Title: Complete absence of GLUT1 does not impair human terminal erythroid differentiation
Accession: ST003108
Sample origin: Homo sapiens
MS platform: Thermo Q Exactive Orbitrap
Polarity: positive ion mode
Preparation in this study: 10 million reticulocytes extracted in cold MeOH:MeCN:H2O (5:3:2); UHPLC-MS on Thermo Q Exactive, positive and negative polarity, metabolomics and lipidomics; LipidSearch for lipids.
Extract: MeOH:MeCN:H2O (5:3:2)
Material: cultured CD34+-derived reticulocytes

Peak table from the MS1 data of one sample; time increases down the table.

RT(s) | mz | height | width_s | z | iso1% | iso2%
130 | 150.1025 | 1.1e4 | 4 | - | - | -
130 | 408.3676 | 7.5e3 | 3 | - | - | -
131 | 502.2918 | 2.3e5 | 3 | 1 | 30 | -
131 | 524.2737 | 5.8e4 | 3 | 1 | 29 | -
131 | 281.1644 | 3.4e4 | 2 | - | - | -
131 | 556.3146 | 1.7e4 | 4 | - | - | -
131 | 323.3412 | 1.4e4 | 4 | - | - | -
131 | 186.1849 | 1.4e4 | 3 | - | - | -
131 | 546.2557 | 1.2e4 | 3 | - | - | -
131 | 490.4452 | 1.1e4 | 2 | - | - | -
131 | 176.0917 | 8.9e3 | 3 | - | - | -
131 | 85.0766 | 1.2e5 | 4 | - | - | -
131 | 87.0923 | 3.3e4 | 4 | - | - | -
131 | 97.0765 | 3.2e4 | 4 | - | - | -
131 | 227.2001 | 2.4e4 | 7 | - | - | -
131 | 255.2313 | 1.9e4 | 6 | - | - | -
131 | 96.0687 | 1.4e4 | 5 | - | - | -
131 | 140.0816 | 1.7e5 | 9 | - | - | -
131 | 111.0079 | 1.1e5 | 3 | - | - | -
131 | 329.1587 | 1.1e5 | 3 | 1 | 15 | -
131 | 139.0024 | 8.5e4 | 3 | - | - | -
131 | 71.0495 | 7.9e4 | 3 | - | - | -
131 | 98.0717 | 5.8e4 | 6 | - | - | -
131 | 315.2158 | 5.3e4 | 3 | - | - | -
131 | 95.0609 | 3.3e4 | 4 | - | - | -
131 | 241.1065 | 2.9e4 | 4 | - | - | -
131 | 110.0715 | 2.9e4 | 11 | - | - | -
131 | 245.0651 | 2.8e4 | 3 | - | - | -
131 | 129.0182 | 2.7e4 | 3 | - | - | -
131 | 68.0503 | 2.4e4 | 6 | - | - | -
131 | 71.0612 | 2.3e4 | 6 | - | - | -
131 | 113.0963 | 2.3e4 | 2 | - | - | -
131 | 138.0660 | 2.2e4 | 8 | - | - | -
131 | 161.0820 | 1.7e4 | 7 | - | - | -
131 | 558.3987 | 1.6e4 | 3 | - | - | -
131 | 533.4299 | 1.5e4 | 4 | - | - | -
131 | 157.0140 | 1.3e4 | 2 | - | - | -
131 | 154.0972 | 1.2e4 | 3 | - | - | -
131 | 427.3040 | 1.1e4 | 2 | - | - | -
131 | 422.3466 | 1.1e4 | 2 | - | - | -
131 | 127.0866 | 1.0e4 | 5 | - | - | -
131 | 100.0397 | 9.9e3 | 4 | - | - | -
131 | 114.0745 | 8.5e3 | 4 | - | - | -
132 | 445.3150 | 1.6e5 | 3 | 1 | 26 | 6
132 | 655.4626 | 7.7e4 | 3 | 1 | 47 | -
132 | 605.3260 | 7.5e4 | 3 | 1 | 35 | -
132 | 73.0656 | 6.8e4 | 2 | - | - | -
132 | 400.3778 | 6.0e4 | 3 | 1 | 27 | -
132 | 595.2972 | 3.5e4 | 3 | 1 | 33 | -
132 | 558.4200 | 2.9e4 | 2 | - | - | -
132 | 325.2002 | 2.4e4 | 3 | - | - | -
132 | 602.4456 | 2.1e4 | 2 | - | - | -
132 | 127.1117 | 2.0e4 | 2 | - | - | -
132 | 573.4096 | 1.9e4 | 4 | - | - | -
132 | 546.3991 | 1.5e4 | 3 | - | - | -
132 | 588.4454 | 1.5e4 | 2 | - | - | -
132 | 463.3772 | 1.5e4 | 4 | - | - | -
132 | 449.2881 | 1.3e4 | 3 | - | - | -
132 | 280.2630 | 1.3e4 | 2 | - | - | -
132 | 378.3205 | 1.2e4 | 2 | - | - | -
132 | 68.9979 | 1.2e4 | 3 | - | - | -
132 | 95.0860 | 1.2e4 | 3 | - | - | -
132 | 583.3941 | 8.2e3 | 2 | - | - | -
132 | 514.3942 | 4.3e4 | 2 | - | - | -
132 | 271.2261 | 1.7e4 | 2 | - | - | -
133 | 221.1533 | 1.3e5 | 2 | - | - | -
133 | 618.3988 | 1.3e5 | 2 | 1 | 37 | -
133 | 165.0908 | 9.3e4 | 2 | - | - | -
133 | 623.3541 | 8.8e4 | 2 | - | - | -
133 | 470.3679 | 4.9e4 | 3 | - | - | -
133 | 238.1797 | 2.8e4 | 2 | - | - | -
133 | 452.2764 | 1.1e4 | 9 | - | - | -
133 | 339.3365 | 8.4e3 | 2 | - | - | -
133 | 100.0635 | 2.2e5 | 1 | - | - | -
133 | 99.0557 | 2.1e5 | 1 | - | - | -
133 | 459.3548 | 2.1e5 | 2 | - | - | -
133 | 360.3100 | 2.0e5 | 2 | 1 | 23 | -
133 | 365.2656 | 1.5e5 | 2 | 1 | 24 | -
133 | 72.0690 | 1.5e5 | 1 | - | - | -
133 | 437.3731 | 1.3e5 | 2 | 1 | 34 | -
133 | 289.1533 | 1.1e5 | 2 | - | - | -
133 | 382.3155 | 8.7e4 | 2 | - | - | -
133 | 426.3417 | 7.6e4 | 2 | 1 | 21 | -
133 | 211.1090 | 7.5e4 | 2 | - | - | -
133 | 98.9846 | 6.5e4 | 2 | - | - | -
133 | 388.3413 | 6.4e4 | 2 | - | - | -
133 | 492.4041 | 5.8e4 | 4 | 1 | 32 | -
133 | 387.2709 | 4.9e4 | 2 | - | - | -
133 | 547.4824 | 4.1e4 | 3 | 1 | 40 | -
133 | 123.1169 | 1.6e4 | 3 | - | - | -
133 | 203.1428 | 1.4e4 | 2 | - | - | -
133 | 374.3774 | 1.4e4 | 3 | - | - | -
133 | 86.0607 | 9.4e3 | 5 | - | - | -
134 | 219.2104 | 2.5e5 | 3 | 1 | 19 | -
134 | 417.3444 | 7.7e4 | 2 | - | - | -
134 | 163.1479 | 7.1e4 | 3 | 1 | 13 | -
134 | 277.2367 | 6.0e4 | 2 | - | - | -
134 | 338.2894 | 5.3e4 | 2 | - | - | -
134 | 321.2630 | 5.2e4 | 2 | - | - | -
134 | 235.1689 | 4.9e4 | 2 | - | - | -
134 | 343.2449 | 4.7e4 | 2 | - | - | -
134 | 198.1849 | 4.4e4 | 2 | - | - | -
134 | 299.2188 | 4.2e4 | 2 | - | - | -
134 | 381.2396 | 3.2e4 | 2 | - | - | -
134 | 109.1015 | 3.1e4 | 3 | - | - | -
134 | 325.2730 | 3.0e4 | 3 | - | - | -
134 | 195.1225 | 3.0e4 | 3 | - | - | -
134 | 121.1013 | 2.8e4 | 3 | - | - | -
134 | 135.1167 | 2.4e4 | 3 | - | - | -
134 | 536.4145 | 1.6e4 | 2 | - | - | -
134 | 237.2208 | 1.4e4 | 4 | - | - | -
134 | 107.0858 | 1.4e4 | 2 | - | - | -
134 | 409.2916 | 2.4e5 | 3 | 1 | 23 | -
134 | 453.3178 | 1.1e5 | 2 | 1 | 31 | -
134 | 492.3884 | 1.1e5 | 2 | 1 | 34 | -
134 | 151.0963 | 8.4e4 | 3 | - | - | -
134 | 432.3677 | 6.1e4 | 3 | 1 | 20 | -
134 | 335.2186 | 5.1e4 | 3 | - | - | -
134 | 359.3414 | 3.9e4 | 5 | 1 | 26 | -
134 | 330.2632 | 3.8e4 | 3 | - | - | -
134 | 293.1739 | 3.5e4 | 1 | - | - | -
134 | 312.3619 | 3.2e4 | 5 | - | - | -
134 | 369.2990 | 3.1e4 | 2 | - | - | -
134 | 425.2656 | 3.0e4 | 2 | - | - | -
134 | 497.3439 | 3.0e4 | 2 | - | - | -
134 | 416.3878 | 3.0e4 | 5 | - | - | -
134 | 476.3936 | 2.7e4 | 2 | - | - | -
134 | 296.2579 | 1.5e4 | 3 | - | - | -
134 | 528.3075 | 1.4e4 | 2 | - | - | -
134 | 118.0653 | 1.1e4 | 3 | - | - | -
134 | 117.1024 | 6.6e3 | 4 | - | - | -
135 | 355.0692 | 2.0e5 | 2 | 1 | 30 | 19
135 | 427.0669 | 1.7e5 | 2 | 1 | 30 | 25
135 | 406.1375 | 1.5e5 | 2 | 1 | 32 | -
135 | 322.0770 | 1.4e5 | 2 | - | - | -
135 | 150.0443 | 1.2e5 | 2 | - | - | -
135 | 163.0751 | 1.2e5 | 2 | - | - | -
135 | 248.0585 | 1.1e5 | 2 | - | - | -
135 | 365.1353 | 9.2e4 | 2 | - | - | -
135 | 207.0322 | 9.0e4 | 2 | - | - | -
135 | 434.1688 | 7.7e4 | 2 | 1 | 34 | 17
135 | 282.0498 | 7.2e4 | 2 | - | - | -
135 | 151.0415 | 7.1e4 | 1 | - | - | -
135 | 313.1427 | 6.8e4 | 2 | - | - | -
135 | 299.0613 | 6.7e4 | 2 | - | - | -
135 | 191.0706 | 6.1e4 | 1 | - | - | -
135 | 283.0473 | 5.6e4 | 1 | - | - | -
135 | 174.0399 | 5.5e4 | 1 | - | - | -
135 | 192.0679 | 5.0e4 | 1 | - | - | -
135 | 469.0517 | 4.4e4 | 1 | - | - | -
135 | 295.2262 | 4.4e4 | 4 | - | - | -
135 | 343.1534 | 3.9e4 | 2 | - | - | -
135 | 264.0897 | 2.9e4 | 2 | - | - | -
135 | 370.3674 | 2.2e4 | 4 | - | - | -
135 | 277.2157 | 2.0e4 | 3 | - | - | -
135 | 225.0425 | 2.0e4 | 1 | - | - | -
135 | 317.2083 | 1.8e4 | 3 | - | - | -
135 | 688.4827 | 1.6e4 | 2 | - | - | -
135 | 281.2470 | 6.4e4 | 3 | 1 | 17 | -
135 | 530.2869 | 6.2e4 | 3 | 1 | 33 | -
135 | 335.1247 | 5.2e4 | 2 | - | - | -
135 | 600.4305 | 2.2e4 | 2 | - | - | -
135 | 241.2158 | 1.9e4 | 3 | - | - | -
135 | 552.2688 | 1.9e4 | 2 | - | - | -
135 | 193.1585 | 1.8e4 | 4 | - | - | -
135 | 506.4202 | 9.6e3 | 4 | - | - | -
135 | 556.4047 | 1.9e4 | 2 | - | - | -
136 | 399.2501 | 1.6e5 | 2 | - | - | -
136 | 468.4405 | 8.5e4 | 4 | 1 | 36 | -
136 | 529.4721 | 8.3e4 | 4 | 1 | 40 | -
136 | 200.2007 | 8.3e4 | 3 | - | - | -
136 | 539.1280 | 5.2e4 | 2 | - | - | -
136 | 430.3758 | 1.9e4 | 5 | - | - | -
136 | 517.3341 | 1.8e4 | 3 | - | - | -
136 | 418.4038 | 1.7e4 | 3 | - | - | -
136 | 561.3600 | 1.7e4 | 2 | - | - | -
136 | 605.3858 | 1.4e4 | 2 | - | - | -
136 | 434.2069 | 1.1e4 | 2 | - | - | -
136 | 242.9251 | 1.1e4 | 25 | - | - | -
136 | 773.5859 | 8.3e3 | 2 | - | - | -
137 | 380.2553 | 1.2e5 | 30 | - | - | -
137 | 616.4623 | 4.8e4 | 2 | - | - | -
137 | 660.4882 | 3.5e4 | 2 | - | - | -
137 | 469.3646 | 2.2e4 | 4 | - | - | -
137 | 282.2787 | 1.6e4 | 4 | - | - | -
137 | 414.2691 | 8.8e3 | 7 | - | - | -
137 | 367.2633 | 8.6e3 | 7 | - | - | -
137 | 342.2998 | 7.0e3 | 3 | - | - | -
137 | 317.1146 | 1.0e5 | 2 | - | - | -
137 | 281.1720 | 8.7e4 | 2 | - | - | -
137 | 443.2094 | 8.5e4 | 2 | - | - | -
137 | 556.1544 | 6.7e4 | 3 | - | - | -
137 | 572.4361 | 6.2e4 | 2 | - | - | -
137 | 324.2165 | 4.5e4 | 2 | - | - | -
137 | 561.1099 | 4.3e4 | 3 | 1 | 51 | -
137 | 711.4080 | 2.5e4 | 2 | - | - | -
137 | 554.1750 | 1.2e4 | 16 | - | - | -
137 | 153.1134 | 1.1e4 | 3 | - | - | -
137 | 463.3775 | 1.0e4 | 2 | - | - | -
137 | 577.0839 | 9.7e3 | 3 | - | - | -
137 | 403.2406 | 7.6e3 | 5 | - | - | -
138 | 205.0858 | 8.3e4 | 3 | - | - | -
138 | 528.4101 | 8.2e4 | 2 | - | - | -
138 | 521.1176 | 6.7e4 | 3 | 1 | 46 | 30
138 | 85.0767 | 6.6e4 | 3 | - | - | -
138 | 98.0718 | 2.7e4 | 4 | - | - | -
138 | 452.3939 | 7.2e3 | 4 | - | - | -
138 | 484.3838 | 8.8e4 | 2 | 1 | 25 | -
138 | 445.3132 | 2.7e4 | 2 | - | - | -
138 | 319.2240 | 2.5e4 | 17 | - | - | -
138 | 269.2472 | 2.3e4 | 2 | - | - | -
139 | 396.3316 | 1.2e5 | 2 | 1 | 22 | -
139 | 440.3577 | 1.0e5 | 3 | 1 | 27 | -
139 | 401.2870 | 6.4e4 | 2 | - | - | -
139 | 502.3473 | 2.4e4 | 2 | - | - | -
139 | 219.1742 | 2.3e4 | 3 | - | - | -
139 | 360.3232 | 1.6e4 | 2 | - | - | -
139 | 304.1904 | 1.2e4 | 3 | - | - | -
139 | 425.3541 | 5.9e3 | 5 | - | - | -
139 | 291.2525 | 9.4e4 | 2 | - | - | -
139 | 313.2344 | 8.9e4 | 2 | - | - | -
139 | 352.3053 | 8.2e4 | 3 | - | - | -
139 | 357.2607 | 7.0e4 | 2 | - | - | -
139 | 335.2787 | 6.2e4 | 3 | - | - | -
139 | 308.2791 | 5.5e4 | 2 | - | - | -
139 | 801.5514 | 3.6e4 | 4 | 1 | 64 | -
139 | 480.3343 | 2.9e4 | 2 | - | - | -
139 | 690.4570 | 1.7e4 | 3 | - | - | -
139 | 456.4040 | 1.3e4 | 4 | - | - | -
139 | 380.3365 | 1.1e4 | 3 | - | - | -
139 | 107.9672 | 9.7e3 | 8 | - | - | -
139 | 343.2661 | 8.6e3 | 4 | - | - | -
139 | 213.1461 | 6.3e3 | 3 | - | - | -
139 | 241.1407 | 5.2e3 | 3 | - | - | -
140 | 388.3932 | 9.7e4 | 5 | 1 | 29 | -
140 | 269.2083 | 7.0e4 | 3 | - | - | -
140 | 247.2265 | 5.3e4 | 2 | - | - | -
140 | 271.1689 | 1.6e4 | 2 | - | - | -
140 | 296.2941 | 1.2e4 | 2 | - | - | -
140 | 478.2923 | 8.6e3 | 4 | - | - | -
140 | 277.2138 | 6.1e3 | 3 | - | - | -
140 | 399.3576 | 1.7e5 | 3 | 1 | 25 | -
140 | 421.3395 | 9.9e4 | 3 | 1 | 23 | -
140 | 797.5268 | 2.0e4 | 33 | - | - | -
140 | 305.2447 | 1.3e4 | 20 | - | - | -
140 | 437.3134 | 1.1e4 | 3 | - | - | -
140 | 751.5715 | 8.7e3 | 6 | - | - | -
140 | 841.5270 | 8.2e3 | 14 | - | - | -
140 | 429.2397 | 6.2e3 | 7 | - | - | -
141 | 766.5323 | 1.7e4 | 4 | - | - | -
141 | 672.4200 | 1.1e4 | 5 | - | - | -
141 | 299.2576 | 1.1e4 | 3 | - | - | -
141 | 711.4073 | 2.5e4 | 2 | - | - | -
141 | 283.2239 | 2.5e4 | 3 | - | - | -
141 | 116.1436 | 2.3e4 | 15 | - | - | -
141 | 109.1015 | 1.9e4 | 3 | - | - | -
141 | 776.2308 | 1.4e4 | 5 | 1 | 64 | -
141 | 261.2422 | 1.0e4 | 3 | - | - | -
141 | 176.1432 | 6.9e3 | 17 | - | - | -
141 | 156.0420 | 5.0e3 | 3 | - | - | -
142 | 328.3205 | 1.4e5 | 4 | 1 | 23 | -
142 | 350.3027 | 2.4e4 | 4 | - | - | -
142 | 650.4379 | 1.7e4 | 7 | 1 | 47 | -
142 | 678.4778 | 1.4e4 | 2 | - | - | -
142 | 206.8937 | 7.8e3 | 7 | - | - | -
142 | 148.9353 | 6.8e3 | 3 | - | - | -
142 | 659.4746 | 1.4e5 | 2 | - | - | -
142 | 796.5235 | 4.4e4 | 40 | - | - | -
142 | 590.4253 | 3.0e4 | 2 | - | - | -
142 | 634.4516 | 2.7e4 | 2 | - | - | -
142 | 838.5085 | 2.7e4 | 35 | - | - | -
142 | 799.5433 | 1.4e4 | 42 | 1 | 54 | -
142 | 424.2192 | 1.3e4 | 19 | - | - | -
142 | 807.6297 | 1.2e4 | 38 | - | - | -
142 | 425.3735 | 8.7e3 | 3 | - | - | -
142 | 270.9774 | 7.9e3 | 8 | - | - | -
142 | 199.0937 | 7.0e3 | 4 | - | - | -
142 | 880.4737 | 6.8e3 | 3 | - | - | -
142 | 146.1175 | 6.8e3 | 4 | - | - | -
142 | 496.4202 | 5.2e3 | 4 | - | - | -
143 | 99.0557 | 2.5e5 | 5 | - | - | -
143 | 100.0636 | 2.2e5 | 5 | - | - | -
143 | 85.0767 | 1.8e5 | 3 | - | - | -
143 | 72.0690 | 1.3e5 | 5 | - | - | -
143 | 163.0977 | 8.1e4 | 3 | - | - | -
143 | 98.0718 | 7.3e4 | 3 | - | - | -
143 | 126.1027 | 7.3e4 | 4 | - | - | -
143 | 87.0923 | 6.0e4 | 4 | - | - | -
143 | 123.0791 | 5.4e4 | 3 | - | - | -
143 | 95.0609 | 4.1e4 | 5 | - | - | -
143 | 110.0716 | 4.0e4 | 3 | - | - | -
143 | 402.2373 | 3.8e4 | 26 | - | - | -
143 | 848.5353 | 3.6e4 | 26 | - | - | -
143 | 97.0765 | 3.6e4 | 3 | - | - | -
143 | 82.0532 | 3.4e4 | 4 | - | - | -
143 | 546.3992 | 3.4e4 | 2 | - | - | -
143 | 630.4776 | 3.3e4 | 2 | - | - | -
143 | 68.0503 | 3.2e4 | 5 | - | - | -
143 | 128.1183 | 3.1e4 | 4 | - | - | -
143 | 96.0561 | 3.0e4 | 7 | - | - | -
143 | 124.0506 | 2.8e4 | 12 | - | - | -
143 | 153.1133 | 2.7e4 | 5 | - | - | -
143 | 70.0659 | 2.6e4 | 6 | - | - | -
143 | 71.0612 | 2.5e4 | 6 | - | - | -
143 | 695.4115 | 2.4e4 | 3 | - | - | -
143 | 155.1290 | 2.0e4 | 4 | - | - | -
143 | 138.1024 | 1.6e4 | 5 | - | - | -
143 | 790.5696 | 1.3e4 | 17 | - | - | -
143 | 795.0662 | 1.2e4 | 43 | - | - | -
143 | 150.1025 | 9.8e3 | 4 | - | - | -
143 | 135.0790 | 9.7e3 | 4 | - | - | -
143 | 770.0598 | 8.8e3 | 4 | - | - | -
143 | 204.1228 | 8.5e3 | 23 | - | - | -
143 | 185.1144 | 7.7e3 | 5 | - | - | -
143 | 232.8964 | 7.1e3 | 5 | - | - | -
143 | 132.1019 | 6.7e3 | 6 | - | - | -
143 | 586.4514 | 3.0e4 | 2 | - | - | -
143 | 502.3729 | 2.1e4 | 2 | - | - | -
143 | 363.2496 | 1.2e4 | 3 | - | - | -
143 | 200.9721 | 6.5e3 | 6 | - | - | -
144 | 542.4252 | 4.9e4 | 2 | - | - | -
144 | 414.3206 | 2.2e4 | 1 | - | - | -
144 | 72.0452 | 2.1e4 | 6 | - | - | -
144 | 458.3467 | 1.8e4 | 2 | - | - | -
144 | 916.5241 | 6.7e3 | 6 | - | - | -
144 | 498.3990 | 7.0e4 | 2 | - | - | -
144 | 610.1831 | 5.6e4 | 13 | - | - | -
144 | 477.3348 | 3.6e4 | 2 | - | - | -
144 | 272.2580 | 1.7e4 | 5 | - | - | -
144 | 849.5388 | 1.6e4 | 27 | - | - | -
144 | 874.5514 | 1.1e4 | 12 | - | - | -
144 | 264.2681 | 9.3e3 | 33 | - | - | -
144 | 754.5327 | 8.5e3 | 2 | - | - | -
144 | 114.0665 | 7.7e3 | 5 | - | - | -
144 | 185.0765 | 7.4e3 | 8 | - | - | -
145 | 322.0770 | 2.0e5 | 2 | - | - | -
145 | 355.0691 | 1.7e5 | 2 | 1 | 28 | 18
145 | 248.0584 | 1.7e5 | 2 | - | - | -
145 | 179.0925 | 1.2e5 | 3 | 1 | 8 | -
145 | 241.0737 | 1.1e5 | 2 | - | - | -
145 | 299.0612 | 9.4e4 | 2 | - | - | -
145 | 467.1238 | 9.3e4 | 2 | 1 | 28 | -
145 | 454.3730 | 9.2e4 | 2 | 1 | 19 | -
145 | 207.0330 | 9.1e4 | 2 | - | - | -
145 | 150.0443 | 9.0e4 | 2 | - | - | -
145 | 429.0879 | 8.1e4 | 2 | 1 | 35 | -
145 | 282.0502 | 7.6e4 | 2 | - | - | -
145 | 111.0920 | 7.4e4 | 5 | - | - | -
145 | 122.0714 | 6.5e4 | 3 | - | - | -
145 | 191.0706 | 6.3e4 | 2 | - | - | -
145 | 283.0472 | 6.0e4 | 2 | - | - | -
145 | 174.0399 | 5.4e4 | 2 | - | - | -
145 | 168.0548 | 4.3e4 | 2 | - | - | -
145 | 543.0701 | 4.2e4 | 2 | - | - | -
145 | 489.1055 | 4.1e4 | 2 | - | - | -
145 | 484.1501 | 3.8e4 | 2 | - | - | -
145 | 323.0765 | 3.5e4 | 2 | - | - | -
145 | 264.0896 | 3.4e4 | 2 | - | - | -
145 | 504.3074 | 3.1e4 | 3 | - | - | -
145 | 449.1128 | 3.0e4 | 2 | - | - | -
145 | 612.1811 | 2.8e4 | 8 | 1 | 35 | -
145 | 225.0424 | 2.8e4 | 2 | - | - | -
145 | 137.0820 | 2.7e4 | 2 | - | - | -
145 | 177.0395 | 2.1e4 | 2 | - | - | -
145 | 73.0469 | 2.0e4 | 2 | - | - | -
145 | 505.0796 | 2.0e4 | 2 | - | - | -
145 | 161.0820 | 1.9e4 | 4 | - | - | -
145 | 73.0482 | 1.5e4 | 2 | - | - | -
145 | 757.6199 | 1.2e4 | 44 | - | - | -
145 | 154.0973 | 1.1e4 | 3 | - | - | -
145 | 134.0712 | 1.0e4 | 4 | - | - | -
145 | 526.2893 | 9.3e3 | 2 | - | - | -
145 | 816.6447 | 8.8e3 | 6 | - | - | -
145 | 103.1315 | 8.0e3 | 9 | - | - | -
145 | 842.5222 | 7.6e3 | 12 | - | - | -
145 | 810.6539 | 7.2e3 | 4 | - | - | -
145 | 81.0454 | 2.1e5 | 2 | - | - | -
145 | 140.0816 | 1.9e5 | 2 | - | - | -
145 | 147.0803 | 1.5e5 | 2 | - | - | -
145 | 410.3468 | 8.6e4 | 2 | 1 | 27 | -
145 | 415.3022 | 4.1e4 | 2 | - | - | -
145 | 495.3459 | 3.6e4 | 2 | - | - | -
145 | 136.0868 | 3.3e4 | 6 | - | - | -
145 | 459.3284 | 2.7e4 | 2 | - | - | -
145 | 109.0763 | 2.4e4 | 6 | - | - | -
145 | 138.0661 | 2.2e4 | 5 | - | - | -
145 | 152.0817 | 1.8e4 | 4 | - | - | -
145 | 135.0665 | 9.6e3 | 9 | - | - | -
145 | 126.0914 | 8.1e3 | 10 | - | - | -
145 | 147.9773 | 7.5e3 | 7 | - | - | -
145 | 125.0843 | 7.4e3 | 16 | - | - | -
145 | 796.0734 | 7.3e3 | 4 | - | - | -
145 | 706.5906 | 7.0e3 | 12 | - | - | -
145 | 108.0811 | 6.7e3 | 8 | - | - | -
145 | 366.3208 | 7.6e4 | 2 | - | - | -
145 | 349.2941 | 5.5e4 | 2 | - | - | -
145 | 315.1671 | 8.2e3 | 20 | - | - | -
146 | 327.2500 | 8.4e4 | 2 | - | - | -
146 | 305.2681 | 8.3e4 | 2 | - | - | -
146 | 322.2946 | 6.0e4 | 2 | - | - | -
